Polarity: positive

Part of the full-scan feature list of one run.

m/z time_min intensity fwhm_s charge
460.362 16.24 6.0e1 4 -
484.474 16.24 5.5e1 8 -
541.549 16.24 5.4e1 5 -
537.414 16.24 5.2e1 6 -
495.354 16.24 4.7e1 6 -
652.562 16.24 4.3e1 6 -
341.278 16.24 3.8e1 5 -
500.498 16.24 3.6e1 6 -
463.387 16.24 1.4e2 17 -
615.494 16.24 1.3e2 2 -
648.618 16.24 1.1e2 6 -
532.461 16.24 1.1e2 5 -
507.446 16.24 1.1e2 9 -
547.486 16.24 8.8e1 4 -
640.558 16.24 8.7e1 6 -
419.323 16.24 7.2e1 17 -
686.641 16.24 5.3e1 10 -
431.329 16.24 5.1e1 10 -
472.370 16.24 4.9e1 11 -
569.574 16.24 4.9e1 6 -
666.679 16.24 4.8e1 6 -
542.557 16.24 4.7e1 7 -
420.347 16.24 4.5e1 7 -
319.293 16.24 4.2e1 5 -
573.461 16.25 1.4e2 5 -
556.451 16.25 1.3e2 4 -
560.502 16.25 1.2e2 19 -
523.483 16.25 1.1e2 15 -
702.534 16.25 1.0e2 13 -
642.561 16.25 9.5e1 5 -
567.557 16.25 9.2e1 13 -
394.333 16.25 7.4e1 10 -
672.632 16.25 6.5e1 3 -
661.627 16.25 5.3e1 7 -
730.696 16.25 4.2e1 6 -
322.292 16.25 3.8e1 5 -
451.385 16.26 1.3e2 30 -
466.411 16.26 1.2e2 4 -
656.546 16.26 1.0e2 4 -
545.454 16.26 1.0e2 8 -
541.439 16.26 9.0e1 5 -
613.493 16.26 8.6e1 6 -
698.610 16.26 7.5e1 6 -
676.665 16.26 6.6e1 6 -
666.666 16.26 6.2e1 10 -
431.323 16.26 5.2e1 9 -
791.592 16.26 3.8e1 4 -
273.164 16.27 8.3e1 20 -
365.282 16.27 7.2e1 22 -
747.553 16.27 5.7e1 5 -
583.591 16.27 4.8e1 6 -
741.612 16.27 4.2e1 9 -
223.987 16.27 3.4e1 12 -
461.372 16.28 1.3e2 48 -
601.494 16.28 1.3e2 5 -
521.460 16.28 1.3e2 12 -
467.416 16.28 1.2e2 4 -
554.549 16.28 1.2e2 3 -
549.501 16.28 9.9e1 7 -
391.285 16.28 9.6e1 10 -
605.562 16.28 9.5e1 8 -
516.427 16.28 9.0e1 9 -
511.487 16.28 8.6e1 5 -
663.454 16.28 5.9e1 8 -
617.581 16.28 5.0e1 7 -
444.340 16.28 4.4e1 6 -
587.485 16.29 1.4e2 11 -
453.400 16.29 1.2e2 12 -
596.596 16.29 1.1e2 13 -
439.387 16.29 1.0e2 28 -
553.445 16.29 1.0e2 5 -
495.450 16.29 9.0e1 15 -
655.543 16.29 8.2e1 5 -
703.537 16.29 7.6e1 6 -
355.295 16.29 7.5e1 8 -
671.566 16.29 7.5e1 5 -
448.376 16.29 7.2e1 4 -
140.995 16.29 4.8e1 16 -
571.463 16.29 1.3e2 31 -
616.563 16.29 1.1e2 9 -
539.520 16.29 8.8e1 11 -
486.387 16.29 7.8e1 16 -
489.323 16.29 7.6e1 5 -
409.350 16.29 7.4e1 5 -
498.495 16.29 7.3e1 17 -
540.432 16.29 7.2e1 14 -
667.537 16.29 5.5e1 3 -
381.316 16.29 5.2e1 12 -
707.485 16.29 5.0e1 3 -
405.310 16.29 3.8e1 4 -
335.273 16.30 1.2e2 39 -
357.253 16.30 1.1e2 5 1
629.188 16.30 1.1e2 3 3
659.531 16.30 1.0e2 4 -
457.344 16.30 8.2e1 5 -
627.510 16.30 7.8e1 4 -
415.299 16.30 7.5e1 21 -
471.364 16.30 7.3e1 5 -
446.342 16.30 7.2e1 7 -
354.284 16.30 6.2e1 13 -
790.586 16.30 5.3e1 6 -
149.022 16.30 5.2e1 30 -
717.561 16.30 5.1e1 6 -
705.511 16.30 4.0e1 4 -
373.234 16.30 3.5e1 6 -
396.331 16.31 1.3e2 9 -
499.392 16.31 1.2e2 29 -
622.605 16.31 1.2e2 4 -
579.549 16.31 1.1e2 4 -
630.185 16.31 9.9e1 3 1
642.204 16.31 9.9e1 5 1
377.286 16.31 9.0e1 19 -
540.443 16.31 8.7e1 8 -
469.350 16.31 8.1e1 6 -
462.389 16.31 7.7e1 7 -
460.370 16.31 7.7e1 6 -
582.482 16.31 5.6e1 4 -
631.485 16.31 5.0e1 2 -
414.394 16.31 3.4e1 3 -
424.366 16.32 1.4e2 7 -
459.350 16.32 1.3e2 36 -
559.460 16.32 1.2e2 8 -
554.554 16.32 1.2e2 8 -
646.599 16.32 1.0e2 5 -
563.445 16.32 9.8e1 4 -
532.466 16.32 9.6e1 9 -
585.486 16.32 8.2e1 3 -
368.303 16.32 6.7e1 7 -
742.617 16.32 5.7e1 5 -
371.097 16.32 4.9e1 4 -
597.611 16.32 4.6e1 6 -
369.304 16.32 4.5e1 5 -
528.537 16.32 4.4e1 4 -
718.538 16.32 4.2e1 5 -
615.498 16.33 1.4e2 6 -
542.431 16.33 1.4e2 19 -
603.513 16.33 1.4e2 4 -
493.436 16.33 1.2e2 14 -
632.596 16.33 1.2e2 17 -
613.506 16.33 1.0e2 6 -
599.496 16.33 9.9e1 5 -
502.410 16.33 8.7e1 6 -
512.508 16.33 7.9e1 6 -
649.626 16.33 7.2e1 3 -
714.575 16.33 7.1e1 8 -
644.493 16.33 7.0e1 7 -
474.379 16.33 6.8e1 3 -
678.669 16.33 6.6e1 15 -
427.386 16.33 6.6e1 7 -
969.673 16.33 6.1e1 4 -
707.510 16.33 5.4e1 5 -
719.419 16.33 4.7e1 5 -
479.420 16.34 1.3e2 4 -
505.426 16.34 1.1e2 5 -
546.491 16.34 9.8e1 8 -
478.413 16.34 9.8e1 4 -
367.304 16.34 8.9e1 12 -
662.646 16.34 8.6e1 11 -
641.531 16.34 8.4e1 8 -
544.453 16.34 8.3e1 4 -
652.639 16.34 7.6e1 6 -
674.650 16.34 6.0e1 5 -
610.188 16.34 5.1e1 3 -
611.618 16.34 4.5e1 3 -
934.714 16.34 4.2e1 4 -
586.480 16.35 1.4e2 4 -
435.360 16.35 1.3e2 21 -
568.567 16.35 1.2e2 18 -
507.450 16.35 1.1e2 6 -
217.101 16.35 6.6e1 9 -
756.632 16.35 4.3e1 3 -
341.280 16.35 3.6e1 5 -
512.412 16.35 1.4e2 5 -
480.429 16.35 1.4e2 6 -
560.496 16.35 1.2e2 14 -
537.497 16.35 1.0e2 7 -
476.397 16.35 8.9e1 21 -
639.526 16.35 7.7e1 6 -
355.289 16.35 7.3e1 6 -
583.476 16.35 6.7e1 4 -
460.357 16.35 6.3e1 7 -
413.275 16.35 4.1e1 6 -
589.499 16.36 1.4e2 10 -
551.522 16.36 9.5e1 9 -
964.714 16.36 7.2e1 9 -
742.626 16.36 6.5e1 5 -
313.228 16.36 5.4e1 6 -
103.956 16.36 4.7e1 10 -
432.341 16.36 3.6e1 4 -
322.293 16.36 3.5e1 4 -
489.401 16.37 1.4e2 8 -
644.603 16.37 7.4e1 4 -
690.675 16.37 7.3e1 13 -
470.446 16.37 6.2e1 16 -
389.276 16.37 6.2e1 4 -
497.469 16.37 5.7e1 4 -
437.373 16.38 1.3e2 21 -
582.586 16.38 9.6e1 6 -
488.391 16.38 7.7e1 3 -
353.286 16.38 4.4e1 4 -
755.606 16.38 4.1e1 8 -
941.609 16.38 3.8e1 6 -
522.484 16.39 1.3e2 16 -
512.405 16.39 1.3e2 15 -
585.474 16.39 1.0e2 4 -
616.457 16.39 1.0e2 8 -
490.420 16.39 8.8e1 5 -
624.629 16.39 7.4e1 4 -
625.504 16.39 7.1e1 4 -
397.338 16.39 6.3e1 4 -
688.524 16.39 5.1e1 13 -
674.469 16.39 4.2e1 4 -
369.311 16.39 4.2e1 4 -
618.572 16.40 1.3e2 5 -
425.371 16.40 1.3e2 23 -
508.464 16.40 1.2e2 13 -
510.482 16.40 1.1e2 8 -
568.562 16.40 1.1e2 4 -
466.408 16.40 1.1e2 18 -
545.443 16.40 1.1e2 4 -
366.314 16.40 1.0e2 3 -
670.573 16.40 9.7e1 9 -
925.646 16.40 9.6e1 8 -
408.357 16.40 8.1e1 5 -
146.980 16.40 7.6e1 75 -
500.399 16.40 7.3e1 5 -
426.392 16.40 6.1e1 13 -
381.310 16.40 5.7e1 7 -
569.582 16.40 4.8e1 11 -
890.660 16.40 4.5e1 3 -
704.515 16.40 4.1e1 6 -
215.124 16.40 3.2e1 9 -
473.366 16.40 1.3e2 26 -
656.556 16.40 1.2e2 11 -
534.490 16.40 1.1e2 8 -
920.680 16.40 1.0e2 8 1
617.480 16.40 9.1e1 3 -
497.374 16.40 8.3e1 11 -
654.580 16.40 7.7e1 3 -
409.349 16.40 7.3e1 3 -
669.558 16.40 6.8e1 5 -
609.607 16.40 6.7e1 6 -
927.654 16.40 3.3e1 5 -
636.632 16.41 1.2e2 15 -
684.569 16.41 1.0e2 6 -
448.369 16.41 7.9e1 8 -
457.344 16.41 7.8e1 5 1
556.569 16.41 5.0e1 6 -
402.286 16.41 4.9e1 6 -
405.319 16.41 4.4e1 6 -
626.641 16.41 3.4e1 6 -
501.401 16.42 1.3e2 23 -
881.610 16.42 1.2e2 5 -
494.445 16.42 1.1e2 3 -
613.493 16.42 9.6e1 4 -
584.478 16.42 9.2e1 6 -
434.356 16.42 7.1e1 26 -
633.599 16.42 5.9e1 5 -
897.592 16.42 5.7e1 5 -
398.361 16.42 4.9e1 6 -
383.330 16.42 3.6e1 4 -
935.720 16.42 3.6e1 4 -
515.419 16.43 1.1e2 10 -
439.380 16.43 1.0e2 9 -
377.292 16.43 8.9e1 9 -
469.425 16.43 7.8e1 5 -
626.523 16.43 7.5e1 4 -
336.290 16.43 5.5e1 5 -
583.590 16.43 5.2e1 7 -
877.655 16.44 1.0e2 7 1
650.639 16.44 9.2e1 16 -
394.335 16.44 7.4e1 20 -
667.533 16.44 6.0e1 5 -
420.346 16.44 4.8e1 5 -
677.668 16.44 4.6e1 5 -
661.651 16.44 3.9e1 4 -
588.529 16.45 1.3e2 10 -
459.347 16.45 1.2e2 18 -
642.539 16.45 1.2e2 9 -
335.272 16.45 1.1e2 8 -
634.611 16.45 1.1e2 13 -
453.394 16.45 1.1e2 6 -
616.465 16.45 1.1e2 4 -
655.547 16.45 9.5e1 6 -
489.325 16.45 8.0e1 4 -
521.468 16.45 7.7e1 4 -
417.306 16.45 5.1e1 5 -
704.697 16.45 4.9e1 4 -
497.479 16.45 4.4e1 5 -
352.295 16.45 4.2e1 6 -
341.273 16.45 3.4e1 4 -
438.377 16.46 1.4e2 9 -
480.422 16.46 1.3e2 8 -
519.447 16.46 1.1e2 18 -
367.298 16.46 9.2e1 9 -
502.401 16.46 8.9e1 5 -
369.307 16.46 5.8e1 6 -
610.182 16.46 4.3e1 9 -
378.300 16.46 3.4e1 3 -
322.289 16.46 3.4e1 4 -
604.550 16.46 1.4e2 5 -
533.457 16.46 1.0e2 4 -
574.515 16.46 9.6e1 4 -
641.533 16.46 9.3e1 3 -
429.308 16.46 8.7e1 16 -
544.462 16.46 8.4e1 4 -
664.657 16.46 7.9e1 9 -
640.545 16.46 7.2e1 7 -
846.643 16.46 6.7e1 6 -
712.615 16.46 6.4e1 8 -
412.379 16.46 5.6e1 7 -
103.955 16.46 4.5e1 17 -
837.584 16.47 1.3e2 8 1
424.361 16.47 1.3e2 5 -
543.430 16.47 1.2e2 8 -
433.344 16.47 8.9e1 17 -
644.490 16.47 8.7e1 8 -
582.473 16.47 8.0e1 5 -
676.660 16.47 7.4e1 12 -
354.286 16.47 6.7e1 9 -
854.560 16.47 3.8e1 4 -
784.648 16.47 3.3e1 4 -
480.428 16.48 1.1e2 7 -
648.622 16.48 9.8e1 4 -
393.313 16.48 7.4e1 22 -
652.649 16.48 6.4e1 4 -
368.304 16.48 5.7e1 12 -
353.281 16.48 4.4e1 6 -
628.526 16.49 1.3e2 12 -
746.570 16.49 1.1e2 13 -
616.571 16.49 9.0e1 14 -
422.357 16.49 7.9e1 4 -
525.505 16.49 7.8e1 5 -
409.351 16.49 6.9e1 10 -
674.647 16.49 6.8e1 9 -
751.521 16.49 6.4e1 7 -
500.398 16.49 5.5e1 4 -
481.337 16.49 4.2e1 5 -
584.602 16.49 3.9e1 7 -
557.445 16.50 1.3e2 14 -
793.561 16.50 1.3e2 9 1
517.431 16.50 1.3e2 13 -
523.463 16.50 1.2e2 5 -
467.421 16.50 1.2e2 9 -
466.402 16.50 1.1e2 9 -
504.431 16.50 9.4e1 10 -
273.162 16.50 9.2e1 8 -
520.472 16.50 9.2e1 4 -
415.294 16.50 8.0e1 6 -
698.602 16.50 7.5e1 10 -
511.396 16.50 7.1e1 4 -
675.638 16.50 4.5e1 4 -
395.328 16.50 4.4e1 4 -
735.407 16.50 4.1e1 4 -
803.616 16.50 4.0e1 5 -
748.579 16.50 3.9e1 4 -
352.301 16.50 3.8e1 7 -
358.261 16.50 3.6e1 5 -
441.356 16.51 1.4e2 4 -
603.513 16.51 1.2e2 7 -
478.410 16.51 1.1e2 12 -
453.402 16.51 1.0e2 4 -
443.330 16.51 1.0e2 45 -
554.555 16.51 9.4e1 5 -
408.351 16.51 8.5e1 9 -
624.625 16.51 8.3e1 8 -
502.410 16.51 7.3e1 3 -
539.424 16.51 6.9e1 3 -
765.509 16.51 6.7e1 5 -
474.378 16.51 6.4e1 3 -
809.541 16.51 6.4e1 5 -
402.294 16.51 6.1e1 3 -
371.272 16.51 5.9e1 4 -
618.572 16.51 1.4e2 8 -
451.387 16.51 1.3e2 12 -
559.456 16.51 1.3e2 6 -
515.414 16.51 1.1e2 6 -
532.454 16.51 1.1e2 4 -
585.479 16.51 1.0e2 11 -
462.387 16.51 8.2e1 24 -
415.300 16.51 8.0e1 6 -
648.634 16.51 7.8e1 5 -
460.370 16.51 6.6e1 8 -
512.510 16.51 6.4e1 6 -
689.541 16.51 6.1e1 5 -
514.402 16.51 6.1e1 6 -
413.274 16.51 5.4e1 4 -
184.982 16.51 5.3e1 10 -
413.380 16.51 4.5e1 3 -
816.636 16.51 3.7e1 3 -
546.487 16.52 9.5e1 6 -
758.595 16.52 8.9e1 3 -
802.617 16.52 6.7e1 4 -
707.497 16.52 6.5e1 3 -
721.491 16.52 6.4e1 4 -
381.316 16.52 6.2e1 8 -
795.551 16.52 5.6e1 9 -
729.594 16.52 5.1e1 5 -
638.538 16.52 4.9e1 3 -
749.537 16.53 1.3e2 10 1
